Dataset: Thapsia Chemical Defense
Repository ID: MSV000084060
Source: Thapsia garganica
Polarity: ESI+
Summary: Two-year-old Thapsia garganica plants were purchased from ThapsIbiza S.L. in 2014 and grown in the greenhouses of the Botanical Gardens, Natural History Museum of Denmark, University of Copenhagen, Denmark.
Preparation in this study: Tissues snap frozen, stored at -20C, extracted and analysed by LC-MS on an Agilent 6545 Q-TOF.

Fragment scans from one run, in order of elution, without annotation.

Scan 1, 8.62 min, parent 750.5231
| m/z | Intensity |
| :-: | :-: |
| 60.0438 | 108 |
| 88.0756 | 999 |
| 88.1113 | 79 |
| 750.5219 | 335 |

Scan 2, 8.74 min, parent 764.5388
| m/z | Intensity |
| :-: | :-: |
| 60.0441 | 470 |
| 101.0693 | 103 |
| 102.0907 | 999 |
| 102.1381 | 41 |
| 585.4511 | 23 |
| 705.5123 | 34 |
| 764.5366 | 364 |

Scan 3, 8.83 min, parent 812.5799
| m/z | Intensity |
| :-: | :-: |
| 60.0436 | 179 |
| 102.0914 | 999 |
| 812.5737 | 402 |

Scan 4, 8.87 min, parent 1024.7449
| m/z | Intensity |
| :-: | :-: |
| 243.2095 | 21 |
| 327.2296 | 18 |
| 423.2745 | 168 |
| 443.3893 | 42 |
| 489.5790 | 16 |
| 511.4148 | 30 |
| 585.4474 | 34 |
| 612.9382 | 15 |
| 729.4902 | 23 |
| 979.6110 | 24 |
| 988.5641 | 6 |
| 989.6849 | 28 |
| 1024.7406 | 999 |

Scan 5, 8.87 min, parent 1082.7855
| m/z | Intensity |
| :-: | :-: |
| 60.0439 | 333 |
| 101.0692 | 69 |
| 102.0913 | 999 |
| 102.1366 | 22 |
| 236.1743 | 76 |
| 253.0224 | 27 |
| 476.6923 | 78 |
| 851.7010 | 107 |
| 1076.2041 | 61 |
| 1076.6346 | 37 |
| 1082.7767 | 505 |

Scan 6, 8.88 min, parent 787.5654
| m/z | Intensity |
| :-: | :-: |
| 60.0442 | 999 |
| 60.0815 | 27 |
| 101.0691 | 226 |
| 102.0908 | 515 |
| 230.7988 | 27 |

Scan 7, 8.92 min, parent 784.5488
| m/z | Intensity |
| :-: | :-: |
| 60.0442 | 198 |
| 102.0909 | 999 |
| 784.5481 | 246 |

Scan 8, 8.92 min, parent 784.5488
| m/z | Intensity |
| :-: | :-: |
| 60.0441 | 999 |
| 60.0782 | 47 |
| 60.0927 | 141 |
| 101.8782 | 76 |
| 102.0904 | 627 |
| 102.1218 | 52 |
| 362.7755 | 38 |
| 514.6973 | 36 |

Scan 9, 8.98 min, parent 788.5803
| m/z | Intensity |
| :-: | :-: |
| 60.0438 | 550 |
| 60.0843 | 47 |
| 102.0912 | 999 |
| 102.1354 | 42 |
| 576.0997 | 26 |
| 788.5791 | 273 |

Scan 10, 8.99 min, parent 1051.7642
| m/z | Intensity |
| :-: | :-: |
| 44.0484 | 57 |
| 223.1320 | 100 |
| 345.2587 | 154 |
| 345.3252 | 12 |
| 557.4343 | 11 |
| 586.4506 | 106 |
| 586.5033 | 15 |
| 586.7967 | 25 |
| 659.4490 | 7 |
| 821.5146 | 18 |
| 1044.6779 | 49 |
| 1045.0111 | 11 |
| 1046.8103 | 11 |
| 1047.0228 | 19 |
| 1051.7659 | 999 |

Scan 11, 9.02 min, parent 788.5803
| m/z | Intensity |
| :-: | :-: |
| 60.0446 | 385 |
| 102.0912 | 999 |
| 102.1416 | 34 |
| 788.5822 | 252 |

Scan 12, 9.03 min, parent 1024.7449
| m/z | Intensity |
| :-: | :-: |
| 83.0604 | 197 |
| 91.0523 | 233 |
| 195.1016 | 93 |
| 205.1900 | 113 |
| 213.1606 | 118 |
| 227.1651 | 135 |
| 231.1741 | 275 |
| 233.1881 | 301 |
| 259.2078 | 169 |
| 267.2070 | 118 |
| 307.2281 | 86 |
| 313.2177 | 130 |
| 331.2227 | 47 |
| 335.2569 | 448 |
| 369.2476 | 46 |
| 479.9886 | 49 |
| 528.3836 | 127 |
| 567.4319 | 140 |
| 585.4508 | 999 |
| 586.4567 | 75 |
| 712.5358 | 51 |
| 1024.7487 | 957 |

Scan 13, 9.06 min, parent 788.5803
| m/z | Intensity |
| :-: | :-: |
| 60.0440 | 339 |
| 101.0712 | 31 |
| 102.0914 | 999 |
| 102.1351 | 47 |
| 788.5787 | 243 |

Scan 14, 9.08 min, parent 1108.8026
| m/z | Intensity |
| :-: | :-: |
| 60.0441 | 474 |
| 60.0757 | 22 |
| 101.0705 | 32 |
| 102.0911 | 999 |
| 102.1390 | 32 |
| 465.3160 | 22 |
| 1108.8030 | 647 |

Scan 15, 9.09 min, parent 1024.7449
| m/z | Intensity |
| :-: | :-: |
| 44.0496 | 355 |
| 102.0905 | 212 |
| 233.1895 | 227 |
| 261.2196 | 418 |
| 307.2224 | 116 |
| 315.1962 | 178 |
| 335.2568 | 108 |
| 337.2708 | 394 |
| 387.2467 | 129 |
| 390.3739 | 164 |
| 397.2191 | 125 |
| 405.2599 | 153 |
| 423.2751 | 999 |
| 439.2669 | 110 |
| 475.3442 | 260 |
| 475.3907 | 105 |
| 543.4066 | 135 |
| 567.4356 | 582 |
| 585.4500 | 849 |
| 613.4881 | 133 |
| 989.6882 | 258 |
| 1024.7416 | 509 |

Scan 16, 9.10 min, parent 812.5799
| m/z | Intensity |
| :-: | :-: |
| 60.0446 | 447 |
| 102.0907 | 999 |
| 102.1306 | 48 |
| 599.4980 | 50 |
| 812.5818 | 253 |

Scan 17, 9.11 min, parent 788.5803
| m/z | Intensity |
| :-: | :-: |
| 60.0439 | 375 |
| 60.0736 | 21 |
| 101.0685 | 23 |
| 102.0913 | 999 |
| 102.1404 | 31 |
| 788.5795 | 257 |

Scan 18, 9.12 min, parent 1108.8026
| m/z | Intensity |
| :-: | :-: |
| 60.0442 | 999 |
| 60.0735 | 42 |
| 60.0924 | 24 |
| 101.0725 | 101 |
| 101.8484 | 32 |
| 102.0908 | 399 |
| 161.1210 | 63 |
| 351.2332 | 25 |

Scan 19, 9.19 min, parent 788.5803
| m/z | Intensity |
| :-: | :-: |
| 60.0439 | 596 |
| 60.0735 | 25 |
| 101.0711 | 24 |
| 102.0910 | 999 |
| 102.1317 | 45 |
| 575.5018 | 22 |
| 788.5800 | 236 |

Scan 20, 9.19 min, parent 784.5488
| m/z | Intensity |
| :-: | :-: |
| 60.0441 | 328 |
| 102.0910 | 999 |
| 102.1417 | 31 |
| 103.0971 | 59 |
| 412.3857 | 36 |
| 784.5495 | 216 |

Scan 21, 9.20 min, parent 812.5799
| m/z | Intensity |
| :-: | :-: |
| 60.0439 | 999 |
| 60.0828 | 48 |
| 102.0911 | 860 |
| 103.0926 | 107 |
| 103.1026 | 35 |
| 117.0686 | 63 |
| 159.1132 | 29 |
| 585.2335 | 21 |

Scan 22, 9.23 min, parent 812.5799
| m/z | Intensity |
| :-: | :-: |
| 60.0441 | 556 |
| 102.0913 | 999 |
| 102.1293 | 34 |
| 599.5037 | 26 |
| 812.5779 | 176 |

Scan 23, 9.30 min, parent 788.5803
| m/z | Intensity |
| :-: | :-: |
| 60.0440 | 450 |
| 102.0911 | 999 |
| 102.1407 | 33 |
| 103.0919 | 27 |
| 788.5801 | 191 |

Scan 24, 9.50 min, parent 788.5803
| m/z | Intensity |
| :-: | :-: |
| 60.0440 | 557 |
| 60.0827 | 22 |
| 101.0695 | 23 |
| 102.0911 | 999 |
| 102.1398 | 29 |
| 788.5805 | 207 |

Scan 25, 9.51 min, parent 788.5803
| m/z | Intensity |
| :-: | :-: |
| 60.0441 | 337 |
| 102.0912 | 999 |
| 102.1411 | 34 |
| 103.0935 | 21 |
| 788.5816 | 193 |

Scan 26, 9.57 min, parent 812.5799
| m/z | Intensity |
| :-: | :-: |
| 60.0444 | 470 |
| 60.0737 | 20 |
| 101.0711 | 39 |
| 102.0912 | 999 |
| 102.1411 | 28 |
| 812.5792 | 324 |

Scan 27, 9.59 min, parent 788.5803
| m/z | Intensity |
| :-: | :-: |
| 60.0440 | 528 |
| 101.0708 | 23 |
| 102.0911 | 999 |
| 102.1400 | 35 |
| 103.0945 | 40 |
| 788.5802 | 177 |

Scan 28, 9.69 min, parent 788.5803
| m/z | Intensity |
| :-: | :-: |
| 60.0440 | 397 |
| 101.0711 | 33 |
| 102.0913 | 999 |
| 102.1408 | 33 |
| 788.5816 | 231 |

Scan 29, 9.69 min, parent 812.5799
| m/z | Intensity |
| :-: | :-: |
| 60.0436 | 554 |
| 102.0910 | 999 |
| 102.1288 | 65 |
| 684.4619 | 29 |
| 711.4443 | 22 |
| 807.2395 | 32 |
| 812.5762 | 243 |

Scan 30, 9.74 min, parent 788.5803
| m/z | Intensity |
| :-: | :-: |
| 60.0439 | 466 |
| 102.0912 | 999 |
| 102.1398 | 52 |
| 788.5789 | 211 |

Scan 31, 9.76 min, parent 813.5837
| m/z | Intensity |
| :-: | :-: |
| 43.0175 | 23 |
| 60.0439 | 999 |
| 60.0827 | 39 |
| 60.0922 | 24 |
| 61.0473 | 125 |
| 102.0912 | 274 |
| 103.0930 | 43 |
| 572.4314 | 22 |
| 745.4745 | 22 |

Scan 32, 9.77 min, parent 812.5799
| m/z | Intensity |
| :-: | :-: |
| 60.0436 | 516 |
| 102.0914 | 999 |
| 102.1419 | 24 |
| 103.0939 | 31 |
| 540.9128 | 34 |
| 766.4448 | 51 |
| 812.5803 | 195 |

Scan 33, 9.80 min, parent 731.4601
| m/z | Intensity |
| :-: | :-: |
| 134.9807 | 71 |
| 156.9637 | 318 |
| 196.9949 | 44 |
| 226.9470 | 46 |
| 254.9011 | 36 |
| 301.2086 | 234 |
| 302.2126 | 76 |
| 325.2110 | 139 |
| 326.2036 | 43 |
| 385.1354 | 21 |
| 395.1913 | 39 |
| 429.2318 | 71 |
| 430.3365 | 22 |
| 451.2170 | 104 |
| 452.2165 | 55 |
| 453.2366 | 84 |
| 462.1766 | 24 |
| 475.2219 | 211 |
| 476.2198 | 71 |
| 527.2350 | 120 |
| 663.3639 | 42 |
| 731.4572 | 999 |
